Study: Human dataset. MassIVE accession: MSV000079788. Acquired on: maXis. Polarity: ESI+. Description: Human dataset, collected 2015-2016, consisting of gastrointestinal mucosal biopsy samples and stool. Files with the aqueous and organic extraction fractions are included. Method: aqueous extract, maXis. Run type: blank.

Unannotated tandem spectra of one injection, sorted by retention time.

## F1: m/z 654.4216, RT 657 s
strong (>30%): 654.4216
medium (5-30%): 621.3817 375.2220 331.1857 213.1483 177.1004 141.1541 133.0776 117.0847
weak (<5%): 652.5226 633.7227 553.4177 540.9475 517.2906 491.9319 374.2577 374.2000 345.1707 272.2375 257.1166 243.1702 229.2015 199.0774 161.1106 124.0709 109.0693 103.0683

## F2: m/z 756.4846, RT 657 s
strong (>30%): 756.4823
medium (5-30%): 737.4626 721.9661 708.0820 705.0373 698.7365 679.4252 664.0574 559.3441 553.3569 523.2086 424.8922 374.2346 359.7501 345.7215 317.1793 315.2635 309.7119 287.1842 244.2873 235.1627 199.1908 199.0831 184.0634 171.1031 141.1542 133.0777 102.0651

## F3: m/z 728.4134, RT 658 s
strong (>30%): 728.4119
medium (5-30%): 726.7361 726.4260 726.0791 685.3590 375.1870 373.1694 317.1531 286.1823 257.1609 250.1548 235.1481 228.1386 177.0888 171.1539 133.0697 117.0778
weak (<5%): 590.3210 489.2438 417.1923 389.2048 331.1681 330.2040 301.1834 272.1651 145.1004 144.0622 141.1468

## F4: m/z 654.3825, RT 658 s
strong (>30%): 654.3835
medium (5-30%): 652.7043 652.4614 629.9968 606.6346 582.9552 489.2415 469.3013 331.1607 303.1357 294.1797 257.1631 250.1571 221.1681 221.0676 213.0829 205.1178 199.1813 177.0897 177.0586 175.1131 166.0732 161.1018 158.9434 144.0607 141.1443 133.0675 124.0626

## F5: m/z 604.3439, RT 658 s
strong (>30%): 604.3422 602.3945 601.3942
medium (5-30%): 602.8244 601.6572 601.5734 600.9944 600.6718 450.7573 421.7461 409.2070 367.1780 286.0916 273.2056 251.0307 242.1274 231.7803 215.1715 204.0630 199.1825 177.0918 169.0604 160.0404 159.1139 147.0884 124.0632 122.0507 117.0760

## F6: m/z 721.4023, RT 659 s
strong (>30%): 721.4000
medium (5-30%): 719.4225 526.1588 518.2962 499.2960 461.2112 446.2280 431.2018 426.2185 374.1734 353.2209 316.1824 301.1790 287.2189 286.1722 257.1655 243.2103 243.1461 205.1178 191.1086 177.0916 175.1102 161.0957 147.0872 144.0571 133.0694 117.0769 102.0545

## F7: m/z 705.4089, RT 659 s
strong (>30%): 705.4114 703.4464
medium (5-30%): 702.3793 677.3563 663.3749 614.3155 607.3101 544.3315 495.2057 417.2070 332.1761 331.1570 227.1525 222.1180 199.0722 169.9818 155.0780 141.1443 133.0712 117.0747
weak (<5%): 551.2631 257.2168 249.1416 243.1430 221.1099 187.9878 161.0936 99.1067

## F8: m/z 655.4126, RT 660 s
strong (>30%): 655.4103
medium (5-30%): 653.7313 653.4283 652.7244 652.4208 525.3087 372.2053 279.1889 215.1845 199.1925 168.0995 151.0749 144.0632 133.0781 117.0825 102.0606
weak (<5%): 653.6340 653.5282 587.3636 539.3465 387.2094 373.1946 357.2092 273.1257 271.1321 194.1130 177.1004 161.1075

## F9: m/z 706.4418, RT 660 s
strong (>30%): 706.4417 703.4852
medium (5-30%): 704.4916 703.4135 703.0836 607.3480 552.3025 401.2211 380.7130 199.1924 191.1144 177.0992 166.0775 117.0880
weak (<5%): 704.9283 704.8293 679.4276 663.4067 551.2949 475.2570 313.1788 279.1836 221.1285 215.1833 199.0764 173.1068 133.0752 131.0589

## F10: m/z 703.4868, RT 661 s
strong (>30%): 703.4893
medium (5-30%): 701.7703 701.7286 701.4456 701.3924 700.9396 700.5340 700.4998 700.4356 699.9359 683.3891 680.4136 648.3899 403.2087 338.1655 331.1913 250.1646 229.1990 215.1874 199.1921 199.0802 177.0998 174.0622 166.0826 164.1134 151.0716 141.1549 133.0793

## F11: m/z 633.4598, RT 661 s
strong (>30%): 633.4641
medium (5-30%): 631.4943 631.4611 630.4434 621.4411 249.0813 199.1069 166.0950
weak (<5%): 630.9477 610.0342 503.4514 419.2418 373.2343 361.2300 343.2212 290.1111 279.2065 259.8236 235.1894 199.2137 197.0794 165.1075 146.1042 133.0905

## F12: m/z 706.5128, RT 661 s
strong (>30%): 706.5145
medium (5-30%): 704.5532 703.5621 663.4724 495.2820 199.2140 195.1142 177.1189 166.0941 144.0840 133.0908
weak (<5%): 703.1764 702.4468 683.4785 672.8097 607.4099 551.3616 503.3533 468.3159 453.3701 447.2977 261.2450 215.2080 188.9604 184.8958 175.1368 147.1060 123.0954

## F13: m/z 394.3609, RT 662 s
strong (>30%): 394.3621
medium (5-30%): 134.1013
weak (<5%): 349.2488 349.2005 323.2724 322.2664 297.1757 252.1874 227.0693 210.1598 203.0257 199.0363 187.0362 185.0183 184.9928 184.9001 173.0182 170.9997 170.0550 169.0147 163.1621 156.0495 153.0042 135.1030 133.9345 117.0793 116.9890 106.0688

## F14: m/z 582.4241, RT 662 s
strong (>30%): 582.4278
medium (5-30%): 580.7491 580.4070 580.3891 580.0831 579.3736 561.3975 558.0311 555.3802 495.0967 453.8083 447.3086 440.2670 405.1955 345.2435 306.3364 301.1467 219.0968 199.0987 146.0969 133.0906 111.0777

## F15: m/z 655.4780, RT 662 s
strong (>30%): 655.4796
medium (5-30%): 653.8066 653.5915 653.4915 652.5774 636.1776 635.1137 631.4307 505.3220 489.3198 487.3177 484.0046 403.2471 331.2205 329.3164 273.1759 215.2086 191.0319 177.1188 175.1079 154.0520 141.1657 133.0905 124.0854 102.0734
weak (<5%): 634.7536 322.1927

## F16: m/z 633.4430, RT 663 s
strong (>30%): 633.4435
medium (5-30%): 631.4819 631.1686 630.0850 621.4063 257.2438 177.1142
weak (<5%): 631.4454 586.0529 570.7267 568.7908 447.2587 345.1957 331.2484 272.6988 257.1988 221.1669 221.1363 199.2076 199.1235 173.0981 161.0558 151.0858 146.0976 144.0822 133.0883 102.0680

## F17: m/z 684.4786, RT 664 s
strong (>30%): 684.4789
medium (5-30%): 682.7991 682.4920 682.1323 133.0879
weak (<5%): 663.7877 663.4475 650.3868 649.9205 544.6565 401.2543 395.3148 387.2387 375.1993 367.2898 351.2627 257.2450 247.1205 243.1773 233.1697 228.1712 199.0947 166.0908 162.0538 144.0744 117.0889

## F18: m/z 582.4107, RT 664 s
strong (>30%): 582.4095 580.7278
medium (5-30%): 580.6224 538.2734 505.3294 468.8018 383.2035 331.2195 303.1768 271.1549 247.0468 237.1733 236.0342 235.1968 224.0318 219.1583 207.0160 205.0046 195.1166 171.1302 146.0952 135.1019 133.0896

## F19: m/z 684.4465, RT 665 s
strong (>30%): 684.4467
medium (5-30%): 682.7681 682.4418 682.1075 563.3438 133.0810
weak (<5%): 655.2059 639.4039 614.0596 590.6929 576.3405 547.3426 441.2434 311.1013 273.2309 268.2107 230.0259 229.2051 200.2021 199.0927 177.1014 147.1015 124.0782 117.0866 102.0625

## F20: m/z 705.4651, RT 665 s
strong (>30%): 705.4669 702.7684
medium (5-30%): 703.7758 703.5088 703.4378 703.1042 702.5175 702.4469 682.0988 663.4290 658.0685 539.3154 511.3810 495.2499 387.2225 329.1719 317.1841 250.1718 235.1651 229.2036 221.1280 199.0831 177.1052 147.0966 144.0688 141.1601 133.0807 117.0865

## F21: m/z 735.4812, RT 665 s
strong (>30%): 735.4798
medium (5-30%): 733.5060 733.1179 732.4523 732.1199 389.2272 272.1917 257.2372 177.1026
weak (<5%): 732.7881 732.2491 731.7922 712.1180 688.0957 679.4413 668.7432 622.0403 496.8298 431.2549 410.2682 344.2404 325.1614 316.2093 301.8487 243.2220 199.1965 185.1808 141.1550

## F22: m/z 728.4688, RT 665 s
strong (>30%): 728.4710
medium (5-30%): 726.4901 725.8031 725.4675 711.1180 703.1202 691.7767 686.4143 685.4095 682.0917 672.7409 662.9268 647.4322 622.4059 431.2416 323.2252 315.2791 284.8050 257.2371 215.1944 177.1053 175.1248 160.9977 147.0964 141.1599 133.0783 131.1008 117.0869

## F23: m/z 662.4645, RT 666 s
strong (>30%): 662.4675
medium (5-30%): 660.5256 660.1395 659.5118 659.4547 659.1146 658.8134 640.3539 639.4310 609.7578 564.3807 551.3401 527.6827 495.2777 415.2577 403.2322 331.2104 272.1953 209.0203 199.0950 180.1073 177.1124 133.0846 117.0923
weak (<5%): 613.7648 222.1675 201.1913 176.9864

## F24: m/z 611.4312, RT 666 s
strong (>30%): 611.4306
medium (5-30%): 609.7529 609.6060 609.5247 609.4170 591.0730 566.7266 404.3528 329.2070 283.2604 257.2543 213.1108 207.0163 199.0969 177.1100 158.0881 133.0842 115.0780 103.0747
weak (<5%): 541.2807 172.8092

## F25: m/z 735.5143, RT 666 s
strong (>30%): 735.5173
medium (5-30%): 733.5372 732.8323 732.4940 732.1561 712.8079 689.1336 662.9799 419.2287 199.2047 191.1292 177.1147 141.1678 133.0877 117.0919
weak (<5%): 558.2126 535.3129 532.3552 515.6786 511.4055 500.4008 346.2383 315.2913 274.1915 210.1167 166.0935 157.1522 102.0702

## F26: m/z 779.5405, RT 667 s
strong (>30%): 779.5427
medium (5-30%): 777.5770 714.0039 630.8273 565.3161 403.2504 338.7436 331.2055 317.1899 250.1880 243.1188 199.2087 191.1284 161.1192 151.0844 146.0946 141.1628 133.0876 117.0910
weak (<5%): 732.1624 522.3174 432.2630 431.2511 421.7886 352.7625 337.2478 315.8757 235.0478

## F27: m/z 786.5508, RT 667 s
strong (>30%): 786.5508
medium (5-30%): 784.5623 784.0717 361.2242 250.1865 233.1773 197.1328 177.1149 141.1619
weak (<5%): 784.8843 742.0413 724.8043 684.0008 606.9141 356.8325 323.2196 319.8907 315.8805 315.7584 264.1990 257.2540 242.1620 219.1623 214.1526 184.0663 167.0697 101.0805 48.0200

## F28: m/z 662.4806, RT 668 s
strong (>30%): 662.4804
medium (5-30%): 659.7889 659.5319 659.4581 659.1364 637.4642 400.2791 389.2563 387.2509 307.1121 199.2135 199.0970 177.1204 134.0950
weak (<5%): 660.4724 622.0537 594.7369 524.8491 513.3907 495.2796 228.1740 210.1243 208.1294 191.0531 186.1313 173.1033 166.0957 133.0897

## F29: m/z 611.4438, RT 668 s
strong (>30%): 611.4454
medium (5-30%): 609.7675 609.5399 609.4246 608.5394 592.8430 589.4067 565.3173 505.3110 482.7265 477.3608 404.2368 355.2989 228.1860 207.0268 191.1263 184.0408 179.1070 147.0494 133.0895 102.0704

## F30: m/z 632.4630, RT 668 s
strong (>30%): 632.4659 133.0913
medium (5-30%): 629.7772 629.5071 629.1807 623.7967 610.4470 516.2548 507.2880 478.7821 441.2626 409.2734 404.2061 402.2621 329.2031 287.2122 243.2348 241.1539 227.1362 177.1178 175.1388 174.0776 165.0996 158.0980 151.0878 147.1042 141.1659 103.0791
